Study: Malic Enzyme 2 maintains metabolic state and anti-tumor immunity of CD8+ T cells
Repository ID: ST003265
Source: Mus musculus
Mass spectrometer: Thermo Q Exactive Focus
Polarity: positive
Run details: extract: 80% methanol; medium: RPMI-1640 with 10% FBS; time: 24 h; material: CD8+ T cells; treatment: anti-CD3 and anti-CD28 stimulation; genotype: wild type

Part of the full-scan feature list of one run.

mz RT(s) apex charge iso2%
368.425 467 4.7e5 1 -
625.519 467 2.6e5 1 -
720.054 467 1.8e5 - -
312.363 467 1.7e5 - -
902.576 467 1.7e5 1 -
603.066 468 3.2e5 - -
298.347 468 2.3e5 - -
627.536 468 1.8e5 - -
877.571 468 1.2e5 - -
177.043 469 2.1e6 - -
284.331 469 2.5e5 - -
599.504 469 2.3e5 1 -
242.284 469 2.0e5 - -
876.548 469 2.0e5 - -
412.321 469 1.5e5 - -
556.535 470 2.4e5 - -
494.360 470 1.1e5 - -
214.253 471 1.5e6 1 -
480.345 471 1.1e6 1 -
578.418 471 4.4e5 1 -
600.402 471 3.0e5 - -
314.342 471 1.9e5 - -
874.552 471 1.3e5 - -
707.076 472 1.1e6 - -
248.237 472 1.1e6 1 -
353.145 472 9.1e5 1 -
466.329 472 6.9e5 1 -
357.348 472 2.0e5 - -
877.548 472 1.8e5 - -
345.003 472 1.7e5 - -
732.000 472 1.5e5 - -
316.309 472 1.2e5 - -
324.147 472 1.2e5 - -
286.310 472 1.2e5 - -
572.371 473 1.2e6 1 -
497.060 473 7.1e5 - -
662.061 473 5.2e5 - -
552.403 473 4.5e5 1 -
576.403 473 2.4e5 - -
395.047 473 2.2e5 - -
